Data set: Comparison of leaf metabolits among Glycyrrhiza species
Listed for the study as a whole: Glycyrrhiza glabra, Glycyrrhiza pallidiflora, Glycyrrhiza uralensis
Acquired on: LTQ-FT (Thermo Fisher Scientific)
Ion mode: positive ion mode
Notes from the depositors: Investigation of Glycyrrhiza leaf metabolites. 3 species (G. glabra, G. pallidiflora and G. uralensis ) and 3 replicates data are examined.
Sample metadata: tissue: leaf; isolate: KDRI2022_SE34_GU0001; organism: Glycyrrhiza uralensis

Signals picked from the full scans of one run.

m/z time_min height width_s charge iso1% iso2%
377.042 8.74 2.5e4 22 - - -
607.265 8.74 1.9e4 473 - - -
271.188 8.77 1.8e4 48 - - -
235.181 9.03 6.7e4 58 - - -
235.177 9.03 3.3e4 53 - - -
380.032 9.15 2.9e4 23 - - -
377.042 9.28 2.1e4 17 - - -
356.119 9.62 5.2e4 6 - - -
629.190 9.62 2.3e4 8 - - -
624.235 9.62 2.2e4 8 - - -
377.042 9.68 2.7e4 25 1 11 -
261.095 9.71 5.6e4 7 - - -
256.139 9.71 5.6e4 5 - - -
453.122 9.71 3.8e4 7 - - -
309.998 9.71 3.1e4 94 - - -
499.200 9.71 2.6e4 5 - - -
256.135 9.71 2.1e4 5 - - -
261.090 9.71 1.7e4 8 - - -
380.032 9.74 3.2e4 9 1 21 -
205.081 9.81 4.5e4 10 1 12 -
309.998 9.81 2.7e4 7 - - -
205.079 9.81 2.0e4 6 - - -
332.134 9.84 3.1e4 10 - - -
377.041 9.84 2.2e4 9 - - -
205.082 9.86 6.8e4 10 1 8 -
235.181 9.86 6.0e4 38 - - -
205.079 9.86 3.0e4 10 1 18 -
235.181 9.91 5.0e4 6 - - -
380.032 9.91 3.3e4 9 - - -
531.203 9.94 2.4e4 10 1 20 -
344.155 9.96 3.5e4 13 1 15 -
349.111 9.99 4.5e4 12 1 12 -
344.156 10.01 4.0e4 9 1 13 -
309.999 10.04 2.3e4 7 - - -
379.039 10.27 1.7e4 24 - - -
380.032 10.39 3.0e4 27 1 22 15
235.181 10.43 6.0e4 79 1 16 -
309.998 10.46 2.7e4 14 1 18 -
380.032 10.53 2.9e4 8 1 25 -
235.181 10.60 5.1e4 8 - - -
235.181 10.89 5.3e4 10 - - -
379.039 10.99 1.7e4 47 - - -
380.032 11.11 3.2e4 37 - - -
235.181 11.31 4.6e4 8 - - -
377.042 11.38 2.1e4 36 - - -
380.032 11.58 3.1e4 14 - - -
271.188 11.61 1.8e4 67 - - -
235.181 11.68 5.8e4 25 1 14 -
380.032 11.68 3.4e4 10 - - -
235.181 11.75 5.0e4 7 - - -
380.032 11.84 3.7e4 7 - - -
377.042 11.84 2.0e4 13 - - -
379.039 11.84 1.8e4 25 - - -
331.100 11.90 2.2e4 13 - - -
380.032 12.05 3.8e4 15 1 20 -
349.111 12.11 2.2e4 7 - - -
235.181 12.17 6.2e4 34 - - -
377.042 12.17 2.4e4 29 - - -
235.181 12.24 5.7e4 8 1 17 -
309.998 12.59 3.1e4 34 1 13 -
308.002 12.63 3.0e4 8 - - -
377.042 12.63 2.3e4 14 - - -
709.180 12.73 3.4e4 27 1 30 -
704.225 12.73 3.3e4 25 1 30 -
235.181 12.76 5.3e4 10 - - -
309.998 12.80 2.8e4 8 1 14 -
275.110 13.01 1.7e4 19 1 17 -
376.040 13.04 9.0e4 8 1 26 -
309.999 13.13 2.9e4 7 - - -
379.039 13.13 1.7e4 9 - - -
671.201 13.23 2.7e4 10 - - -
666.246 13.23 1.9e4 12 1 30 -
377.042 13.26 2.5e4 24 - - -
309.998 13.39 3.3e4 35 - - -
379.039 13.39 1.7e4 17 - - -
235.181 13.42 5.7e4 7 - - -
380.032 13.42 3.7e4 29 1 22 -
275.110 13.50 2.8e4 11 - - -
321.092 13.55 2.3e4 9 2 28 -
663.172 13.55 2.1e4 9 1 30 -
641.164 13.55 1.8e4 9 1 20 -
321.099 13.58 9.4e4 11 2 28 -
284.099 13.58 5.3e4 10 - - -
284.094 13.58 1.7e4 10 - - -
363.126 13.70 2.4e4 7 - - -
377.042 13.76 2.3e4 17 - - -
380.032 13.79 3.6e4 22 - - -
235.181 13.88 5.9e4 13 - - -
379.039 13.88 1.7e4 34 - - -
380.032 14.04 3.0e4 9 - - -
380.032 14.13 3.7e4 10 - - -
348.129 14.13 1.9e4 7 - - -
379.039 14.15 1.9e4 13 - - -
380.032 14.40 3.9e4 20 - - -
801.229 14.40 1.9e4 22 1 33 -
309.998 14.59 3.6e4 11 - - -
271.188 14.61 1.7e4 40 - - -
469.354 14.64 1.8e4 72 - - -
379.039 14.67 2.0e4 44 - - -
611.140 14.93 5.6e4 29 1 40 -
